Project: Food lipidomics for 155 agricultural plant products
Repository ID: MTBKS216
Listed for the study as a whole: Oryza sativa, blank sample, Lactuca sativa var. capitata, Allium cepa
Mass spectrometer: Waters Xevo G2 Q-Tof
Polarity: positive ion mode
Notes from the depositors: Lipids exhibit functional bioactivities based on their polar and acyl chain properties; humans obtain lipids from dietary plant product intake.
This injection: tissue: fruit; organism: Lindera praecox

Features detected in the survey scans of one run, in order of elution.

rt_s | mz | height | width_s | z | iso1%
515 | 740.699 | 4.4e2 | 4 | - | -
515 | 692.488 | 3.9e2 | 7 | - | -
515 | 729.669 | 3.2e2 | 7 | - | -
515 | 188.962 | 3.0e2 | 5 | - | -
516 | 728.676 | 1.3e3 | 8 | - | -
516 | 669.614 | 1.1e3 | 7 | - | -
516 | 906.743 | 9.4e2 | 7 | - | -
516 | 753.691 | 7.3e2 | 4 | - | -
516 | 905.735 | 6.6e2 | 6 | - | -
516 | 729.694 | 4.9e2 | 6 | - | -
516 | 991.888 | 4.9e2 | 4 | - | -
516 | 713.478 | 3.9e2 | 6 | - | -
516 | 692.515 | 3.3e2 | 8 | - | -
517 | 836.759 | 9.9e2 | 7 | 1 | 63
517 | 754.690 | 9.3e2 | 6 | - | -
517 | 1016.874 | 6.1e2 | 5 | - | -
517 | 834.712 | 4.4e2 | 2 | - | -
517 | 599.504 | 4.2e2 | 6 | - | -
518 | 190.961 | 5.7e2 | 17 | - | -
518 | 386.400 | 4.4e2 | 4 | - | -
518 | 971.840 | 4.3e2 | 8 | - | -
518 | 688.494 | 4.2e2 | 6 | - | -
518 | 939.815 | 3.7e2 | 12 | - | -
518 | 912.828 | 2.8e2 | 6 | - | -
518 | 658.648 | 1.3e3 | 7 | - | -
518 | 811.763 | 6.2e2 | 10 | - | -
518 | 188.949 | 6.0e2 | 5 | - | -
519 | 1204.320 | 5.3e2 | 5 | - | -
519 | 1017.884 | 4.1e2 | 8 | - | -
519 | 1017.860 | 3.0e2 | 9 | - | -
519 | 906.763 | 5.0e2 | 9 | - | -
519 | 1030.902 | 3.1e2 | 9 | - | -
519 | 1202.348 | 3.1e2 | 4 | - | -
519 | 865.787 | 2.9e2 | 4 | - | -
520 | 395.366 | 1.3e3 | 6 | 1 | 24
520 | 169.134 | 9.9e2 | 12 | - | -
520 | 391.277 | 8.3e2 | 3 | - | -
520 | 970.851 | 5.7e2 | 7 | - | -
520 | 155.119 | 4.4e2 | 4 | - | -
520 | 1202.296 | 3.8e2 | 8 | - | -
520 | 151.118 | 3.6e2 | 5 | - | -
521 | 689.493 | 3.8e2 | 6 | - | -
521 | 1016.889 | 6.3e2 | 3 | - | -
521 | 932.806 | 3.6e2 | 4 | - | -
522 | 941.793 | 8.5e2 | 3 | - | -
522 | 931.759 | 7.2e2 | 4 | - | -
522 | 940.796 | 4.1e2 | 4 | - | -
522 | 842.739 | 3.4e2 | 3 | - | -
522 | 967.843 | 1.3e3 | 7 | - | -
522 | 690.481 | 1.0e3 | 3 | - | -
522 | 920.847 | 6.0e2 | 4 | - | -
522 | 171.149 | 4.3e2 | 6 | - | -
522 | 183.151 | 3.8e2 | 6 | - | -
522 | 850.792 | 3.7e2 | 6 | - | -
522 | 576.500 | 3.6e2 | 4 | - | -
522 | 599.499 | 2.8e2 | 4 | - | -
523 | 967.827 | 1.3e3 | 6 | - | -
523 | 217.194 | 3.2e2 | 6 | - | -
523 | 793.496 | 3.1e2 | 3 | - | -
523 | 691.529 | 3.0e2 | 5 | - | -
523 | 871.559 | 7.5e2 | 4 | - | -
524 | 746.673 | 8.1e2 | 6 | 1 | 41
524 | 904.809 | 7.4e2 | 5 | - | -
524 | 575.500 | 6.3e2 | 6 | 1 | 58
524 | 695.447 | 6.0e2 | 4 | - | -
524 | 890.802 | 5.6e2 | 8 | - | -
524 | 954.837 | 5.3e2 | 8 | - | -
524 | 692.505 | 4.0e2 | 7 | - | -
524 | 205.197 | 3.7e2 | 3 | - | -
524 | 301.216 | 3.0e2 | 6 | - | -
524 | 679.612 | 2.9e2 | 2 | - | -
524 | 732.642 | 6.0e2 | 3 | - | -
524 | 151.124 | 3.9e2 | 8 | - | -
524 | 930.841 | 3.3e2 | 6 | - | -
524 | 203.181 | 3.0e2 | 12 | - | -
524 | 170.126 | 1.3e3 | 2 | - | -
524 | 147.933 | 9.0e2 | 11 | - | -
524 | 688.499 | 4.4e2 | 8 | - | -
524 | 427.381 | 4.3e2 | 4 | - | -
524 | 695.481 | 3.4e2 | 4 | - | -
524 | 951.813 | 2.9e2 | 4 | - | -
525 | 889.788 | 1.2e3 | 5 | - | -
525 | 712.481 | 5.4e2 | 3 | - | -
525 | 1203.355 | 3.1e2 | 3 | - | -
526 | 889.800 | 9.1e2 | 3 | - | -
526 | 190.959 | 6.5e2 | 3 | - | -
526 | 688.483 | 5.5e2 | 9 | - | -
526 | 826.777 | 5.4e2 | 3 | - | -
526 | 169.125 | 3.0e2 | 7 | - | -
526 | 866.820 | 5.8e2 | 3 | - | -
526 | 966.827 | 3.2e2 | 2 | - | -
527 | 1284.344 | 7.5e2 | 7 | - | -
527 | 894.751 | 4.9e2 | 2 | - | -
527 | 867.808 | 4.6e2 | 4 | - | -
527 | 183.148 | 3.1e2 | 4 | - | -
527 | 1322.373 | 1.3e3 | 6 | 1 | 46
527 | 950.832 | 4.7e2 | 4 | 1 | 38
527 | 191.180 | 4.2e2 | 2 | - | -
528 | 927.808 | 1.3e3 | 5 | - | -
528 | 1278.184 | 7.6e2 | 4 | - | -
528 | 1308.389 | 3.8e2 | 3 | - | -
529 | 892.811 | 1.1e3 | 5 | - | -
529 | 891.811 | 6.6e2 | 5 | - | -
529 | 965.815 | 4.3e2 | 5 | - | -
529 | 829.726 | 3.3e2 | 4 | - | -
529 | 995.875 | 3.3e2 | 5 | - | -
529 | 720.651 | 3.0e2 | 6 | - | -
529 | 915.818 | 3.0e2 | 5 | - | -
530 | 391.284 | 1.1e3 | 12 | - | -
530 | 128.108 | 6.4e2 | 6 | - | -
530 | 679.630 | 6.2e2 | 4 | - | -
530 | 994.856 | 5.0e2 | 4 | - | -
530 | 693.626 | 4.7e2 | 4 | - | -
530 | 968.857 | 4.6e2 | 5 | - | -
530 | 896.781 | 3.8e2 | 4 | - | -
530 | 980.871 | 3.7e2 | 5 | - | -
530 | 892.828 | 1.3e3 | 5 | 1 | 35
530 | 876.776 | 1.0e3 | 3 | - | -
530 | 149.022 | 5.4e2 | 5 | - | -
530 | 679.599 | 5.0e2 | 3 | - | -
531 | 715.521 | 5.5e2 | 6 | - | -
531 | 855.741 | 3.2e2 | 6 | - | -
531 | 167.032 | 2.8e2 | 11 | - | -
532 | 893.809 | 5.5e2 | 4 | - | -
532 | 871.573 | 9.0e2 | 10 | 1 | 72
532 | 879.800 | 4.0e2 | 2 | 1 | 73
532 | 839.781 | 3.3e2 | 3 | - | -
532 | 953.845 | 9.3e2 | 3 | - | -
532 | 790.743 | 5.2e2 | 3 | - | -
532 | 928.814 | 3.9e2 | 2 | - | -
532 | 427.377 | 3.7e2 | 3 | - | -
532 | 994.897 | 3.2e2 | 4 | - | -
532 | 881.773 | 2.9e2 | 3 | - | -
533 | 705.638 | 7.2e2 | 2 | - | -
533 | 156.137 | 6.0e2 | 2 | - | -
533 | 915.798 | 4.9e2 | 2 | - | -
533 | 338.340 | 3.5e2 | 5 | - | -
533 | 716.515 | 5.0e2 | 4 | - | -
533 | 964.808 | 3.8e2 | 3 | - | -
533 | 129.102 | 3.4e2 | 9 | - | -
533 | 700.644 | 3.3e2 | 3 | - | -
533 | 992.888 | 3.2e2 | 6 | - | -
533 | 575.503 | 8.2e2 | 5 | - | -
533 | 383.371 | 6.9e2 | 1 | - | -
533 | 695.466 | 4.3e2 | 2 | - | -
533 | 955.837 | 4.3e2 | 3 | - | -
533 | 914.798 | 4.2e2 | 2 | - | -
533 | 1218.379 | 4.0e2 | 3 | 1 | 75
533 | 879.813 | 3.6e2 | 2 | - | -
533 | 715.482 | 3.5e2 | 2 | - | -
533 | 155.115 | 3.3e2 | 2 | - | -
533 | 746.663 | 2.9e2 | 3 | - | -
533 | 169.132 | 9.3e2 | 3 | - | -
533 | 917.820 | 6.9e2 | 5 | - | -
533 | 914.815 | 4.5e2 | 4 | - | -
533 | 1317.355 | 3.9e2 | 2 | - | -
533 | 695.449 | 3.9e2 | 3 | - | -
534 | 170.128 | 9.7e2 | 9 | - | -
534 | 838.784 | 7.8e2 | 3 | - | -
534 | 190.958 | 5.5e2 | 10 | - | -
534 | 576.500 | 4.2e2 | 1 | - | -
534 | 1321.406 | 2.8e2 | 2 | - | -
534 | 169.137 | 9.1e2 | 4 | - | -
534 | 188.959 | 6.8e2 | 7 | - | -
534 | 114.097 | 5.9e2 | 1 | - | -
534 | 940.857 | 4.7e2 | 2 | - | -
534 | 890.817 | 4.3e2 | 2 | - | -
535 | 409.386 | 1.4e3 | 3 | 1 | 22
535 | 715.507 | 7.4e2 | 7 | - | -
535 | 897.716 | 5.4e2 | 3 | - | -
535 | 1276.366 | 1.2e3 | 2 | - | -
535 | 383.367 | 5.1e2 | 1 | - | -
535 | 824.759 | 4.6e2 | 2 | - | -
535 | 852.797 | 5.8e2 | 3 | - | -
535 | 719.443 | 3.8e2 | 3 | - | -
535 | 871.595 | 3.7e2 | 3 | - | -
535 | 705.638 | 6.8e2 | 2 | - | -
535 | 879.802 | 5.3e2 | 2 | - | -
535 | 914.794 | 4.4e2 | 2 | - | -
535 | 880.823 | 3.6e2 | 2 | - | -
535 | 301.210 | 3.5e2 | 3 | - | -
535 | 940.830 | 3.4e2 | 7 | - | -
535 | 848.774 | 2.9e2 | 2 | - | -
536 | 575.496 | 6.4e2 | 2 | - | -
536 | 716.526 | 5.7e2 | 2 | - | -
536 | 704.653 | 3.6e2 | 5 | - | -
536 | 891.792 | 3.3e2 | 2 | - | -
536 | 423.398 | 1.2e3 | 2 | - | -
536 | 688.487 | 6.4e2 | 4 | - | -
536 | 839.794 | 5.6e2 | 5 | - | -
536 | 125.107 | 4.4e2 | 10 | - | -
536 | 706.630 | 3.7e2 | 2 | - | -
536 | 782.551 | 3.6e2 | 2 | - | -
536 | 918.837 | 1.3e3 | 7 | - | -
536 | 147.932 | 8.7e2 | 4 | - | -
536 | 953.834 | 3.9e2 | 2 | - | -
536 | 720.641 | 3.6e2 | 2 | - | -
536 | 839.781 | 6.0e2 | 8 | - | -
536 | 881.757 | 4.7e2 | 4 | - | -
536 | 128.105 | 4.2e2 | 3 | - | -
